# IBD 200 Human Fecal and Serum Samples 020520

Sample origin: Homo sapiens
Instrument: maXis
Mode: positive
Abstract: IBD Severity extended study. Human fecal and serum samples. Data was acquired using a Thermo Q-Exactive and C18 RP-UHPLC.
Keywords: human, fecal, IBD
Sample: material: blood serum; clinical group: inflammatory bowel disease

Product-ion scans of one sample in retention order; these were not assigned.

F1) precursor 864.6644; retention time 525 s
'133.0858','4' '146.9783','5' '184.0733','100' '185.0769','7' '262.0517','5' '597.5021','4'
'605.5528','11' '619.4687','10' '620.4524','7' '666.4802','6' '725.5540','9' '743.4690','23'
'744.4659','7' '751.5754','5' '802.4600','5' '802.5407','73' '803.5446','37' '804.5471','16'
'809.6472','7' '810.5022','6' '810.5923','13' '818.5001','5' '860.4919','6' '860.6012','4'
'861.5463','6' '861.6071','7' '862.4894','8' '862.5720','7'

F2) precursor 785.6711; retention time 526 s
'184.0731','100' '185.0769','12' '186.0777','4' '781.5592','26' '782.5618','26' '783.5635','6'

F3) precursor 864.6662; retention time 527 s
'86.0984','9' '129.0903','3' '133.0862','4' '146.9778','4' '184.0727','100' '185.0740','5'
'186.0733','3' '524.3669','5' '605.5489','7' '606.5468','3' '619.4664','9' '620.4770','7'
'725.5782','4' '743.4653','18' '744.4670','11' '750.5792','4' '802.5379','49' '803.5406','20'
'804.5397','8' '810.5980','8' '810.6651','4' '811.6030','5' '860.6088','6' '861.5005','6'
'861.6011','13' '862.4711','3' '862.6067','6' '862.6417','5'

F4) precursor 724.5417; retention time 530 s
'184.0735','100' '203.1776','3' '279.2674','4' '361.2746','25' '362.2749','4' '364.2628','6'
'542.4907','10' '543.4958','4' '666.4816','11' '667.4843','5'

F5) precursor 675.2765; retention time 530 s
'87.0430','14' '89.0613','12' '101.0591','14' '184.0738','55' '185.0750','10' '189.1525','12'
'191.1272','12' '407.1400','100' '408.1382','23' '559.3274','9' '566.6885','10' '637.4518','18'

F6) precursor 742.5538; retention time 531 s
'73.0271','7' '89.0595','15' '101.0583','12' '103.0732','8' '123.0415','6' '133.0844','15'
'147.1016','12' '164.0141','7' '177.1139','7' '184.0734','68' '185.0771','6' '337.2755','6'
'410.2569','6' '463.2220','8' '558.4944','6' '598.4859','9' '599.5010','7' '600.5049','11'
'601.5206','100' '602.5264','27' '603.5330','10' '606.4908','9' '675.2571','7' '682.4783','9'
'703.4436','6' '703.4919','7' '739.5286','8' '740.5045','8'

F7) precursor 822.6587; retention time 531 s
'89.0587','10' '117.0916','3' '133.0849','5' '146.9805','4' '147.0999','3' '184.0728','100'
'185.0747','10' '191.1267','5' '207.1497','3' '407.2239','3' '505.3437','3' '594.3435','3'
'638.5846','4' '645.4875','9' '692.4949','3' '743.4655','4' '751.5569','5' '752.5979','5'
'762.5708','4' '763.5904','3' '765.5587','4' '769.4758','9' '776.5926','4' '780.5447','4'
'803.5356','3' '819.5968','4' '820.5607','6'

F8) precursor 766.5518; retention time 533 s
'91.0541','3' '184.0729','100' '185.0764','8' '341.3058','24' '342.3087','4' '625.5216','95'
'626.5241','39' '627.5275','11'

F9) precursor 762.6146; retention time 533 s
'184.0727','100' '185.0775','6' '341.3056','9' '625.5204','35' '626.5209','13'

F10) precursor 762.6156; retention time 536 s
'184.0731','100' '185.0753','9' '341.3043','10' '625.5190','38' '626.5215','13'

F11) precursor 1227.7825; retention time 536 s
'186.0746','6' '204.0864','69' '325.1203','6' '366.1394','20' '502.4946','11' '520.5087','100'
'521.5178','34' '522.5092','9' '528.1876','6' '538.5176','56' '539.5256','17' '540.5192','5'
'682.5662','10' '683.5630','4' '690.2511','7' '700.5851','6' '802.5359','7' '803.5474','6'
'844.6407','11' '845.6071','8' '862.6340','7' '1006.6713','22' '1007.6725','10' '1008.6566','7'
'1024.6904','10' '1025.6995','5' '1209.7509','12' '1210.7643','5'

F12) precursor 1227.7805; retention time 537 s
'126.0538','9' '138.0526','5' '186.0742','5' '204.0869','79' '205.0869','4' '325.1159','4'
'366.1403','12' '502.5030','9' '520.5090','100' '521.5140','29' '522.5112','11' '528.1817','7'
'538.5190','31' '539.5251','14' '682.5647','10' '690.2496','8' '700.5721','5' '802.5381','5'
'844.6156','13' '845.6193','12' '862.6339','4' '1006.6572','18' '1007.6698','8' '1008.6689','6'
'1024.6846','9' '1025.6699','10' '1209.7623','13' '1211.7675','4'

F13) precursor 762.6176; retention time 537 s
'184.0732','100' '185.0750','10' '341.3053','7' '625.5193','30' '626.5219','11' '762.6075','5'

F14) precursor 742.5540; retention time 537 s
'89.0611','5' '95.0847','6' '103.0749','6' '120.9658','6' '121.1011','5' '131.0873','4'
'133.0861','5' '146.0005','4' '147.1022','6' '164.0104','6' '179.1117','8' '184.0741','63'
'185.0763','5' '211.1004','4' '223.0961','4' '247.1604','4' '283.2990','5' '313.2744','4'
'331.1115','4' '463.2196','4' '599.5052','11' '601.5176','100' '602.5205','47' '603.5239','14'
'604.5278','4' '605.4861','10' '606.4834','4' '703.4697','17'

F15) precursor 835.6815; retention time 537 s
'86.0951','4' '89.0617','5' '124.9998','3' '146.9827','8' '184.0728','100' '185.0740','7'
'222.1546','4' '236.2373','9' '264.2608','4' '474.4615','3' '475.4693','3' '492.4790','23'
'493.4847','6' '494.4778','4' '652.5981','14' '653.6082','5' '654.6102','3' '776.5978','28'
'777.5959','10' '832.5941','6' '833.5820','4' '833.6392','4'

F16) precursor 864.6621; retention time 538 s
'89.0599','8' '101.0956','6' '103.0734','5' '116.0829','6' '125.0008','5' '184.0737','100'
'202.1402','5' '267.1721','4' '413.8042','5' '549.0078','4' '605.5655','4' '606.5488','8'
'619.4661','8' '620.4828','6' '743.4656','12' '744.4780','6' '751.5298','6' '752.5411','8'
'802.5323','30' '803.5410','20' '804.5446','7' '805.5462','6' '809.6504','14' '810.5927','18'
'811.5989','6' '860.4936','8' '861.5070','6' '862.5347','8'

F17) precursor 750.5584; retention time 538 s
'71.0855','4' '89.0583','10' '93.0688','6' '105.0694','6' '133.0863','5' '133.0969','7'
'146.9818','4' '184.0731','100' '185.0776','5' '203.1804','4' '361.2749','35' '362.2745','11'
'363.2751','4' '364.2608','5' '385.2677','8' '387.2920','13' '388.2874','4' '390.2748','12'
'568.5137','20' '569.5142','7' '609.5256','27' '610.5302','16' '637.3705','4' '692.4932','20'
'693.5054','12' '694.5046','6' '704.4695','7' '750.5607','6'

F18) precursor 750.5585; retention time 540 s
'89.0606','4' '95.0814','4' '119.0867','9' '133.0854','6' '146.9829','6' '164.0080','6'
'184.0725','100' '189.1649','6' '306.2839','4' '357.2993','4' '361.2749','53' '362.2791','10'
'364.2635','6' '385.2707','10' '387.2879','50' '388.2936','12' '390.2758','12' '391.2782','9'
'464.3143','4' '568.5034','17' '569.5021','9' '606.4846','6' '609.5225','35' '610.5339','10'
'692.4952','25' '693.4966','9' '704.4694','8' '747.5360','6'

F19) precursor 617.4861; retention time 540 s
'138.0549','31' '168.0654','8' '186.0741','11' '186.9660','5' '204.0857','13' '264.2693','52'
'265.2704','9' '269.9397','7' '282.2764','5' '287.9551','7' '311.9432','6' '331.9567','10'
'337.2280','13' '339.2480','22' '340.2637','6' '351.9556','7' '391.9772','5' '393.9655','8'
'413.9718','8' '415.9687','11' '455.9853','16' '457.9785','6' '475.9971','20' '477.9868','37'
'520.5046','5' '540.0064','100' '558.0201','28' '615.4584','25'

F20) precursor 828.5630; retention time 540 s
'146.9792','3' '184.0732','100' '185.0732','9' '645.4849','13' '646.4916','6' '768.4953','3'
'769.4764','13' '770.4910','5' '828.5570','18'

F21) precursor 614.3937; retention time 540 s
'138.0548','53' '139.0582','17' '168.0638','50' '186.0750','28' '204.0830','27' '223.0655','39'
'253.1054','14' '264.2688','62' '265.2688','16' '285.0096','43' '299.0615','23' '337.2321','13'
'339.2517','37' '355.0684','100' '356.0707','100' '357.0721','45' '358.0761','17' '360.0270','19'
'366.1355','15' '371.1040','79' '372.1006','34' '373.0984','55' '429.0884','31' '431.0872','16'
'503.5070','17' '520.5058','45' '521.5092','29' '612.3265','16'

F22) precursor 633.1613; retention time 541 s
'73.0456','32' '75.0429','25' '91.0596','24' '95.0846','28' '149.0442','33' '207.0398','25'
'223.0640','67' '225.0575','36' '287.0113','25' '355.0644','41' '356.0691','43' '357.0735','100'
'358.0712','33' '361.0277','27' '371.1024','31' '373.0905','42' '630.5560','46'

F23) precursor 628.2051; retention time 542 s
'73.0448','15' '191.1282','9' '223.0625','60' '224.0595','10' '225.0410','20' '265.1098','9'
'266.9942','32' '281.0502','36' '283.0504','9' '285.0107','34' '286.0088','18' '297.0910','10'
'299.0658','56' '300.0686','15' '341.0156','15' '355.0723','100' '356.0693','72' '357.0731','13'
'359.0300','19' '361.0282','13' '362.0317','10' '371.1020','47' '372.1023','17' '373.0924','10'
'374.0949','9' '430.0848','9' '518.3444','11' '536.3534','10'

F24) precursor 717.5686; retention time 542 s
'86.0953','4' '184.0730','100' '185.0754','10' '575.5029','25' '576.5062','11' '577.5127','4'

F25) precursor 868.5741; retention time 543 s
'71.0856','5' '89.0594','10' '146.9809','8' '147.1004','8' '184.0739','100' '185.0735','12'
'191.1288','8' '199.0918','5' '593.4913','5' '605.5453','12' '619.4825','5' '749.5265','6'
'751.5250','9' '802.5300','17' '803.5346','14' '804.5540','7' '809.5880','5' '810.5994','34'
'811.5441','5' '811.6099','16' '812.6089','5' '864.6469','7' '865.6508','14' '866.6726','6'

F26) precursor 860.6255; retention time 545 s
'86.0957','5' '184.0732','100' '185.0758','7' '191.1274','6' '262.2518','5' '263.2549','6'
'500.4810','6' '501.4837','8' '518.5008','32' '519.4974','7' '605.5532','4' '621.5005','5'
'622.4961','4' '719.4608','6' '743.4541','6' '745.4912','4' '778.5346','4' '794.5055','4'
'801.4486','4' '802.5389','15' '803.5411','11' '804.5455','18' '805.5574','15' '842.5942','9'
'843.5865','5' '857.5912','5' '857.7191','4' '858.5852','9'

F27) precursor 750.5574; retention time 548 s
'81.0693','4' '86.0971','6' '89.0607','3' '91.0543','5' '95.0858','5' '105.0707','3'
'107.0863','6' '109.0993','4' '119.0854','4' '133.1027','4' '147.1146','4' '159.1164','4'
'184.0730','100' '203.1793','9' '269.2277','4' '279.2689','6' '305.2846','6' '361.2732','94'
'362.2764','18' '364.2614','20' '387.2893','60' '388.2966','19' '390.2749','23' '391.2820','8'
'568.5098','6' '609.5253','18' '610.5306','12' '692.4992','5'

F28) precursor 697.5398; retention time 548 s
'86.0979','8' '89.0592','7' '133.0902','7' '146.9821','21' '177.1094','4' '184.0727','44'
'186.1278','4' '202.1200','3' '416.2543','5' '475.4651','4' '514.4601','100' '515.4654','35'
'516.4661','5' '550.6700','4' '638.4522','88' '639.4582','37' '640.4609','11' '661.4420','4'
'664.3370','4' '694.6188','6'

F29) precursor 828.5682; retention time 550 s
'86.0966','11' '103.0744','3' '146.9815','15' '184.0734','100' '185.0762','4' '623.4948','4'
'645.4843','56' '646.4897','17' '647.4957','5' '769.4799','47' '770.4855','19' '771.4926','7'

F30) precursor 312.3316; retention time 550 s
'69.0702','22' '71.0855','31' '88.0752','45' '95.0856','46' '97.0931','22' '102.0912','100'
'103.0958','39' '116.1067','30' '186.1836','46' '214.2129','26' '242.2473','28' '256.2639','25'

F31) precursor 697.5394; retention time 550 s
'86.0964','10' '146.9822','15' '147.0986','4' '184.0726','21' '351.1786','3' '474.4770','3'
'492.4783','3' '514.4606','93' '515.4632','41' '516.4554','5' '638.4507','100' '639.4527','37'
'640.4633','12'

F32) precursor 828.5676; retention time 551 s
'86.0965','15' '146.9814','22' '184.0727','82' '513.2337','4' '623.5029','8' '624.5115','8'
'645.4857','92' '646.4936','47' '647.4917','11' '769.4788','100' '770.4824','40' '771.4866','10'
'772.4885','4'

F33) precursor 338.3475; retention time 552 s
'67.0549','19' '69.0702','89' '71.0851','17' '79.0543','30' '81.0699','55' '83.0855','100'
'84.0886','17' '85.1013','16' '86.0599','26' '93.0699','64' '95.0852','83' '97.0645','52'
'97.1015','77' '100.0758','59' '107.0852','67' '109.1008','47' '111.0804','44' '111.1160','23'
'114.0905','39' '121.1008','50' '125.0959','27' '128.1063','20' '135.1165','57' '139.1117','24'
'149.1315','32' '163.1481','22' '296.3310','17' '303.3041','14'

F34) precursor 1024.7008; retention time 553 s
'264.2686','13' '265.2731','4' '502.5007','14' '520.5085','100' '521.5126','35' '522.5199','7'
'523.5251','3' '538.5183','10' '539.5200','3' '682.5634','8' '828.5526','7' '829.5549','5'
'844.6159','3' '845.6130','5' '1006.6670','14' '1007.6677','7' '1008.6662','4'

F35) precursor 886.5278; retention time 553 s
'86.0976','8' '146.9821','5' '175.1142','5' '184.0695','12' '185.0769','4' '262.0548','6'
'293.2078','5' '550.3203','5' '605.5519','4' '645.4843','6' '647.5062','6' '675.0454','4'
'697.5245','5' '747.5438','4' '769.4750','38' '770.4825','16' '809.6386','6' '810.5950','4'
'828.5526','100' '829.5548','49' '830.5599','17' '884.5818','6' '884.6613','5' '886.5164','16'

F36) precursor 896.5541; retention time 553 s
'87.0436','6' '133.0869','6' '173.1188','5' '175.1412','6' '360.3262','7' '547.6942','5'
'550.3317','6' '623.4990','5' '638.4159','6' '645.4843','8' '646.4897','12' '697.5228','10'
'769.4823','37' '770.4861','18' '778.5562','5' '779.5592','5' '810.5970','10' '828.5530','100'
'829.5567','48' '830.5680','12' '835.6672','6' '836.6429','5' '893.7838','5' '896.5465','5'

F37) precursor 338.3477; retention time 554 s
'67.0545','17' '69.0701','80' '71.0854','20' '79.0545','31' '81.0699','55' '83.0495','15'
'83.0857','100' '86.0599','23' '93.0697','60' '95.0855','69' '97.0648','42' '97.1010','78'
'100.0754','43' '107.0852','51' '109.1009','30' '111.0802','45' '111.1167','22' '114.0912','35'
'121.1008','57' '123.1165','12' '125.0963','21' '128.1065','18' '135.1168','43' '139.1111','20'
'142.1223','13' '149.1322','32' '153.1273','12' '296.3310','16'

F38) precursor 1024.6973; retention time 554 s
'264.2703','14' '502.4982','9' '520.5081','100' '521.5113','42' '522.5190','10' '538.5234','6'
'539.5154','4' '682.5593','4' '700.5677','3' '828.5560','10' '829.5412','5' '844.6209','6'
'845.6146','5' '1006.6603','18' '1007.6650','8' '1008.6771','4'

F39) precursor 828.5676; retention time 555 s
'86.0964','17' '146.9817','29' '184.0731','32' '513.2368','4' '623.5038','11' '624.5083','5'
'645.4856','96' '646.4894','40' '647.4958','11' '769.4796','100' '770.4816','46' '771.4821','11'

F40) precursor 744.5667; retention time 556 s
'89.0610','6' '133.0852','6' '177.1127','4' '184.0733','100' '185.0758','7' '361.2809','6'
'387.2946','4' '601.5222','36' '602.5247','19' '603.5264','4' '744.5592','12'

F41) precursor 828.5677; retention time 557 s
'86.0967','11' '146.9814','31' '184.0730','33' '513.2341','5' '623.5037','13' '624.5090','7'
'645.4856','100' '646.4886','41' '647.4942','9' '769.4792','84' '770.4818','40' '771.4874','12'

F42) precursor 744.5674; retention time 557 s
'184.0724','100' '185.0773','9' '601.5196','27' '602.5204','11'

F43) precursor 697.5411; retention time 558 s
'89.0615','9' '103.0736','6' '146.9812','9' '177.1135','5' '184.0733','100' '185.0812','5'
'254.1359','5' '311.2618','6' '312.2547','5' '337.2737','5' '360.3232','42' '361.3221','14'
'498.3318','5' '514.4611','46' '515.4608','16' '516.4661','8' '525.2839','5' '588.3749','4'
'638.4517','52' '639.4580','14' '694.5279','8' '694.6064','4' '695.6175','6'

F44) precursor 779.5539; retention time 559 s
'184.0731','100' '185.0752','3' '387.2915','8' '719.4597','3' '776.5704','4'

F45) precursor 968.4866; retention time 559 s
'83.0882','4' '324.9994','12' '550.3280','7' '624.5042','4' '645.4782','6' '646.4888','6'
'769.4738','22' '771.4924','6' '806.5609','5' '828.5526','100' '829.5547','49' '830.5566','20'
'968.4767','12'

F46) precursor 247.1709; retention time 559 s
'83.0615','7' '86.1030','5' '107.0588','12' '124.0861','100' '125.0900','12' '148.0852','16'

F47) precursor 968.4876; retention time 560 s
'184.0734','15' '324.9976','5' '645.4869','10' '646.4888','6' '769.4850','20' '770.4747','8'
'806.5746','16' '828.4690','5' '828.5528','100' '829.5568','61' '830.5529','8' '886.5347','5'
'968.5018','5'

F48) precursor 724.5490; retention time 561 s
'71.0848','5' '86.0973','19' '89.0596','8' '103.0753','5' '125.0000','6' '133.0835','12'
'135.1152','5' '146.9840','11' '164.0086','8' '184.0733','90' '185.0795','5' '201.1659','7'
'228.8252','6' '361.2780','16' '508.2690','5' '518.4976','6' '540.4765','95' '541.4810','27'
'542.4912','17' '544.4979','7' '585.5268','17' '664.4689','100' '665.4707','43' '666.4872','21'
'667.4805','11' '686.4529','7' '722.5084','6' '724.5446','26'

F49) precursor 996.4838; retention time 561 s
'123.0448','5' '478.3311','4' '645.4882','11' '769.4775','12' '770.4780','6' '810.6018','7'
'828.5551','100' '829.5508','30' '830.5499','10'

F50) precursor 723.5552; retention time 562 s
'73.0654','4' '86.0964','9' '89.0560','5' '133.0852','4' '146.9815','15' '147.1003','4'
'184.0737','36' '185.0799','5' '186.0697','6' '201.1636','4' '215.1460','4' '361.2740','14'
'364.2598','4' '409.2385','4' '540.4774','100' '541.4786','47' '542.4857','15' '543.4962','7'
'550.9391','4' '585.5154','12' '586.5299','7' '664.4660','89' '665.4680','38' '666.4776','17'
'667.4975','5' '679.4691','7' '685.4438','7' '721.5041','4'

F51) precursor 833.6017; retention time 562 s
'146.9810','10' '184.0731','100' '185.0765','8' '624.5055','8' '645.4870','8' '646.4887','34'
'647.4918','13' '769.4745','5' '770.4824','31' '771.4857','15' '772.4975','5' '776.5943','5'
'829.5534','40' '830.5599','27' '831.5617','6' '833.5930','7'
